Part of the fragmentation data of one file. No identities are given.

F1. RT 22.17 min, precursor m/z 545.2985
115.0480:348 124.1109:899 133.0623:920 136.1109:297 154.0840:284 158.0924:236 161.0551:296 179.0688:307 209.1088:297 210.1146:334 219.1060:481 222.1203:297 223.1290:251 224.1332:268 238.1422:589 239.1458:441 249.1449:287 311.1704:286 331.1235:263 340.1653:244 370.6562:265 390.1859:339 403.1939:999 404.2132:331 504.7808:330 517.1787:404 522.7638:234 538.2913:338

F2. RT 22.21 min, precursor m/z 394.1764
102.1281:999 103.1310:73 271.2619:143 272.2655:25 299.2934:25 353.2064:29 383.2097:63 394.1753:32

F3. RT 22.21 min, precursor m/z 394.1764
124.1147:999 144.0532:778 144.0760:573 158.0891:497 184.0768:492 204.0699:397 205.0876:579 214.0831:668 217.0958:513 219.0841:436 223.1188:599 229.0750:958 231.0829:422 233.1046:424 234.0873:500 235.0908:676 238.0893:484 240.0754:471 266.1281:437 282.1285:658 283.1538:539 294.1399:518 295.0946:414 297.1057:510 322.1279:400 334.1385:580 363.1516:658 365.1887:588

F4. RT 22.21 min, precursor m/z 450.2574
450.2573:999

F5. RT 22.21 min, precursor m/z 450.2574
102.1284:561 107.0693:304 115.0528:327 117.0401:253 119.0862:293 122.0917:222 133.0592:262 137.0591:999 138.0605:210 158.0931:356 159.0697:213 172.0593:266 172.1043:213 181.0806:261 196.1006:372 219.0724:275 237.0887:456 244.0987:240 251.1022:310 253.1677:282 262.1509:749 265.1660:218 277.1698:269 337.1183:291 348.1973:221 359.2511:222 367.1470:415 416.2312:240

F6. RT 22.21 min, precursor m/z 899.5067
899.5069:999

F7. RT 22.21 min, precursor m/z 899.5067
107.9659:520 109.0623:435 122.0963:690 137.0604:839 144.0815:342 147.0429:521 156.0787:731 158.0990:681 193.1069:206 215.1114:551 224.1251:272 248.1404:289 265.1530:193 319.1787:408 323.1127:377 341.1432:818 385.2718:196 486.2631:210 533.2112:347 550.2010:200 673.3441:299 714.9304:304 722.3777:722 756.4182:272 803.4316:342 833.4940:298 865.4821:262 867.5035:999

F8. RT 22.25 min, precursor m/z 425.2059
425.2059:999

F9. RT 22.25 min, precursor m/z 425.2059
105.0710:177 106.0666:438 107.0661:231 108.0819:999 129.0684:144 130.0615:155 143.0734:222 144.0770:159 148.0729:150 152.1017:320 158.0923:280 164.1041:142 166.0757:356 167.0737:190 169.0781:145 170.0609:469 183.0689:142 194.0729:204 202.0813:294 224.1152:223 230.0910:141 247.0813:156 254.1434:137 258.1140:146 260.1028:143 263.1102:142 351.1553:245 377.1492:148

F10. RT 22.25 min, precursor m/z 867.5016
867.5025:999

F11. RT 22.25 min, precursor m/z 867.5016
122.0929:387 124.1106:999 136.1092:336 137.8893:248 163.0687:276 169.0746:500 277.1662:276 321.1110:404 333.3975:237 361.1622:321 365.1852:375 379.2300:831 391.2357:250 395.1773:827 424.1873:431 460.7218:234 515.2770:624 558.8046:407 613.3577:622 676.3004:278 694.4142:291 716.4262:584 749.4297:247 781.3418:366 789.4480:259 807.4581:654 818.5014:283 833.4457:624

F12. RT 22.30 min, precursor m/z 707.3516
707.3477:999

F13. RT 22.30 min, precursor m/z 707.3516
108.0552:76 110.0956:126 113.0569:114 121.0865:226 124.1101:117 151.0956:999 152.1006:284 154.0652:69 158.0602:97 247.0769:68 277.1673:60 283.1460:161 292.1807:64 327.2097:121 329.1352:87 335.1742:129 335.6582:106 336.1466:67 338.1713:67 363.2014:71 423.1879:78 476.1067:101 533.1921:156 565.2632:112 582.3099:59 616.4330:81 682.8801:146 707.3538:61

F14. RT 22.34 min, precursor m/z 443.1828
443.1815:999

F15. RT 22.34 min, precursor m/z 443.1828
115.0552:216 132.0425:213 144.0787:539 145.0780:284 150.0903:310 156.0794:442 197.0689:243 203.0852:345 219.0916:418 223.1222:397 224.0964:210 229.0945:999 235.1325:335 245.1152:272 262.1704:330 271.1216:238 290.1448:361 305.1294:431 311.1672:209 329.0196:245 330.1044:297 337.1655:242 353.1884:185 376.1325:248 408.2566:204 416.1665:279 417.1710:306 430.1827:264

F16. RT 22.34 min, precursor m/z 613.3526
613.3531:999

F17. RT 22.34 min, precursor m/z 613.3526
107.0847:90 119.0822:181 130.0658:77 136.1134:780 137.1121:151 138.1279:59 142.0616:127 143.0701:189 144.0794:266 151.0706:67 156.0769:195 158.0951:684 159.0976:165 221.1199:48 222.1231:48 223.0950:52 224.1232:285 225.1290:59 275.1264:70 317.1544:67 347.1756:999 348.1695:243 362.1957:59 439.2351:52 454.2503:101 455.2460:67 470.2740:79 613.3499:232

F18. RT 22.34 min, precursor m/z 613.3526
115.0529:244 119.0781:333 136.1089:229 143.0712:160 144.0784:384 156.0783:132 157.0815:172 158.0941:896 170.0903:112 197.1075:175 199.1161:239 221.0806:147 224.1343:254 235.1243:226 247.1206:145 252.0587:440 253.1571:111 293.1562:112 335.1818:117 340.1848:158 347.1764:999 348.1838:112 349.1711:171 427.2352:157 433.0655:270 440.2463:120 544.2446:422 613.3455:328

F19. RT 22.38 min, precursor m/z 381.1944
380.1903:8 381.1948:999

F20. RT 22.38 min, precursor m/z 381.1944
122.0942:29 152.1393:40 158.0799:47 174.0770:66 184.0671:87 213.1085:46 220.1145:28 268.0875:56 269.1070:89 270.1060:50 311.1413:26 321.1116:94 323.1024:52 324.1237:65 335.1180:32 335.1767:110 336.1641:61 337.1328:122 337.2043:57 338.1408:117 351.1457:999 351.3650:57 352.1551:320 353.1600:117 354.1707:32 354.2857:48 365.1699:79 381.1925:851

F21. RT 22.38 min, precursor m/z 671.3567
671.3567:999

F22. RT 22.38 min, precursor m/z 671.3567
112.1119:109 122.1011:124 124.1087:295 134.0945:127 160.0489:139 188.1039:77 206.0901:152 231.0907:174 232.0945:123 240.0925:145 245.1001:91 255.1057:85 305.1366:73 307.1407:163 362.1875:63 381.1912:50 383.1321:47 391.1561:118 419.1978:401 420.1893:42 463.5203:51 478.1765:43 481.1078:55 533.0677:64 643.7985:46 653.3341:153 655.3360:93 671.3564:999

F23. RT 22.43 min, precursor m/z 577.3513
577.3519:999

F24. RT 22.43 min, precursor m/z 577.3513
126.0848:276 143.0747:451 158.0955:386 170.1002:841 182.0914:713 194.1098:461 217.0866:461 218.1008:253 223.1147:542 224.0960:252 224.1369:640 237.1292:535 253.1581:677 254.1801:248 265.1721:354 279.1550:547 280.1473:909 353.1378:588 358.1700:497 378.2650:450 387.2043:442 390.2035:326 398.1941:446 401.1589:267 402.2552:999 417.2318:336 545.3285:733 546.3303:259

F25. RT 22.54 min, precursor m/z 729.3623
729.3625:999

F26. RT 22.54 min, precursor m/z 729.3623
124.1100:72 125.1120:55 142.0692:88 172.1074:218 230.0883:132 251.1513:59 254.0275:50 279.1190:54 288.1567:160 322.1324:86 359.1698:83 363.2083:86 387.1572:79 405.2178:59 411.2482:50 419.1960:184 420.0419:62 420.1953:155 420.2921:70 460.2416:55 569.2838:58 593.2529:59 604.3098:61 684.3589:49 697.3395:368 698.3441:317 699.3340:90 729.3619:999

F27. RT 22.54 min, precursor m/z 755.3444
755.3439:999

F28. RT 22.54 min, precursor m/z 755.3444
158.0959:19 172.1059:10 188.0760:13 245.1099:10 251.0716:25 272.1187:10 273.1009:11 288.0660:9 292.1136:17 293.1226:31 379.2403:14 381.1714:13 389.1885:29 440.2025:26 442.2122:19 455.2017:10 466.1810:25 538.2323:12 568.2478:14 569.0330:10 569.2631:14 603.2748:12 610.2905:17 635.2615:15 638.3330:11 670.3151:9 724.3140:18 755.3429:999

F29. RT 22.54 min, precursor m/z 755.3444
124.1141:145 128.0643:46 143.0843:72 156.8691:33 167.0692:185 181.0821:30 249.0785:166 281.1243:29 285.1502:50 308.1213:143 364.1526:151 365.2182:127 375.6780:46 379.1511:147 408.1850:57 414.1816:42 415.1861:70 475.2109:53 491.1548:57 493.2397:53 498.7449:28 561.2274:32 609.2601:70 610.3161:29 611.2662:35 611.3173:27 639.2828:29 755.3434:999

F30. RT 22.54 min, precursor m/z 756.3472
117.0527:18 154.0662:16 158.0948:68 234.0903:27 240.0991:47 244.0719:11 251.0874:15 264.1016:12 307.1332:40 321.1516:36 358.1559:10 359.1723:14 367.0765:12 379.1928:14 379.8260:10 382.1965:18 440.1617:33 449.1769:20 533.5043:18 595.2768:27 596.2394:13 598.2530:13 619.2379:37 636.2723:20 724.3174:20 728.3059:29 751.1395:14 756.3438:999

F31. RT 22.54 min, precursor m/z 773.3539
773.3531:999

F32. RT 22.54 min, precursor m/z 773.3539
109.0669:54 124.1079:29 155.0845:21 168.0784:22 204.0826:52 219.0870:20 240.1047:25 276.1487:32 334.1374:30 386.1660:24 393.1905:23 408.1974:32 419.1962:84 420.1924:23 534.2661:25 573.2741:33 585.2457:20 596.2460:22 669.3419:33 670.3246:29 697.3224:43 741.3259:33 742.2962:37 755.3394:464 756.1516:25 756.3414:286 757.3586:145 773.3521:999

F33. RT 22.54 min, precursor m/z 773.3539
119.0847:85 152.1378:53 160.0736:71 188.1172:48 257.0813:58 257.1253:102 323.1674:45 365.1327:100 381.1615:39 387.1501:45 419.1932:77 420.1910:26 460.1765:66 482.2321:57 490.1518:30 600.2601:25 610.2886:58 639.6380:31 699.3196:26 729.3238:23 730.3227:24 742.3156:54 755.3384:658 756.3519:304 757.3478:182 759.1785:48 759.3366:35 773.3483:999

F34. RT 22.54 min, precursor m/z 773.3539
110.0888:111 152.0995:146 168.0981:196 180.0743:88 188.0643:91 234.1076:99 241.1084:125 260.1305:75 261.0946:128 268.1350:118 284.0897:80 294.1218:77 308.1055:81 329.1736:125 348.1387:82 361.1823:93 407.1932:999 408.1987:219 409.1990:78 419.1465:93 697.3180:75 727.3439:89 729.3496:77 755.1832:127 755.3411:418 756.3519:220 757.3260:207 758.3668:103

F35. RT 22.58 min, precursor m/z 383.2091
383.2101:999

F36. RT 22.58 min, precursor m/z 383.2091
104.0558:116 108.0739:320 121.0856:196 140.0578:114 143.0685:143 144.0801:78 163.0714:127 195.0918:288 206.0832:111 238.1299:81 247.1431:135 250.1533:132 269.1039:286 270.0439:128 270.1100:225 292.1075:81 297.1374:140 298.1472:722 299.1436:442 337.1695:211 349.1699:100 353.1643:854 354.1673:624 354.3935:84 355.1479:147 367.1916:140 372.1175:82 383.2095:999

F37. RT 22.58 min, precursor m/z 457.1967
457.1964:999

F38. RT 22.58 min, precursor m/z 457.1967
126.1225:480 141.0675:403 150.0581:503 161.1206:658 169.0714:999 206.0899:666 218.0594:806 218.0923:537 230.0892:620 236.0613:506 237.1323:337 243.0920:471 245.1146:923 265.1022:393 271.1128:403 273.1059:717 275.0954:443 275.1678:519 276.0994:461 278.1224:379 279.0979:392 288.1200:426 289.1184:406 337.1237:452 353.2121:327 380.1763:443 397.1445:392 411.2195:413

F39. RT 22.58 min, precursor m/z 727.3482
727.3481:999

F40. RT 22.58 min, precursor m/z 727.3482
124.1094:80 156.0732:82 162.0862:101 180.0949:96 209.0962:75 210.0933:105 223.0819:75 233.0983:125 244.1114:118 274.1197:109 299.2189:79 301.1382:105 331.2103:107 343.2142:92 374.1856:120 379.1814:139 415.2168:80 419.1886:549 421.1790:75 470.1970:120 506.2664:80 615.3211:99 697.3289:998 697.5191:78 698.3368:369 699.3341:132 700.1548:84 727.3427:999

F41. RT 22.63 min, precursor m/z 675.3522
665.3294:408 666.3372:214 667.3444:133 668.3500:92 669.3337:189 670.3530:140 671.3561:352 672.3585:187 673.3446:197 675.3514:999

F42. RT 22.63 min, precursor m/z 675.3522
108.0828:453 118.0590:418 119.0762:693 130.0598:367 142.0629:999 144.0788:840 150.0896:285 158.0904:460 202.0833:787 235.1225:376 240.1048:319 261.1275:350 262.1622:308 267.1505:358 268.1174:409 298.1485:378 308.1804:607 319.1566:513 346.1987:337 352.1745:320 389.1946:314 426.2230:359 439.2360:545 443.2270:455 457.2421:505 500.3042:440 560.2714:320 675.3467:656

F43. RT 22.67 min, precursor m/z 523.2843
512.2740:67 513.2734:57 514.2831:55 515.2772:82 516.2813:58 517.2838:71 518.2823:52 519.2762:57 520.2811:71 521.2800:54 523.2845:999

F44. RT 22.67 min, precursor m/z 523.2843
108.0775:340 109.0883:557 117.0693:334 124.0536:704 124.1104:999 125.1163:608 137.0587:778 144.0804:588 146.0594:614 180.0985:398 183.1135:722 209.1190:863 213.1108:804 217.1516:940 230.1181:461 232.1135:390 258.1259:418 272.1072:539 289.1615:328 372.1820:379 375.1819:369 380.2382:680 381.1823:984 381.2249:534 424.1992:494 456.7480:728 488.1886:541 508.2702:588

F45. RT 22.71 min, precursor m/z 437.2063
437.2060:999

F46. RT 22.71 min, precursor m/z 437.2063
117.0538:96 124.0756:182 124.1057:131 127.0521:104 180.0733:60 191.0641:125 198.1242:73 231.1063:87 235.1228:107 254.1129:195 257.1098:115 257.1407:118 260.1152:87 276.0965:71 279.1876:191 280.1234:83 286.1052:64 301.1788:149 308.1389:87 333.1491:78 352.1753:126 370.1661:87 374.7959:62 377.1826:72 379.1672:999 380.1691:305 380.8939:64 381.1537:91

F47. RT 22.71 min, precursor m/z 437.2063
106.0615:220 124.1091:153 134.0979:139 146.0959:288 156.0867:651 172.1133:231 178.1178:178 194.0922:322 222.1553:100 230.0862:140 232.1069:101 237.1004:109 246.1118:230 248.1312:226 249.0673:227 251.1491:373 256.0957:148 258.0830:292 282.1277:300 303.1513:101 307.1261:102 311.2148:112 333.1260:245 349.2338:138 377.1743:205 379.1578:999 380.1581:950 408.2439:118

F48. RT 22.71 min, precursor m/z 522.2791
514.2824:37 515.2820:41 516.2783:27 517.2789:33 518.2822:19 519.2771:22 520.2818:34 522.2791:999

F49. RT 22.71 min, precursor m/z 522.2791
109.0864:999 122.0944:307 124.1101:646 130.0622:190 131.0862:226 171.1004:300 212.1230:132 237.1289:221 239.0563:277 244.1069:153 247.1156:124 251.1559:141 259.1146:157 296.1176:210 323.1487:149 347.1562:177 350.1218:129 350.1785:382 356.1033:124 382.0674:148 387.1574:177 411.2061:241 437.2142:261 450.2363:213 453.2188:176 463.2347:150 482.2402:132 508.2759:334

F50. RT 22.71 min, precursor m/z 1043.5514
1043.5511:999

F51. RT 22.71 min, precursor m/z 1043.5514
124.1070:119 220.1075:131 319.1796:155 322.1877:117 365.2176:999 366.2237:240 541.2054:163 659.3320:118 660.3085:121 673.3253:140 689.2993:138 691.3265:291 908.4310:104 926.4839:109 929.4822:255 931.5034:103 955.4721:231 956.4945:170 965.5081:111 977.4922:169 978.4325:124 979.6000:117 980.5038:304 1009.5112:372 1010.5110:204 1027.4966:107 1041.5488:346 1043.5499:762
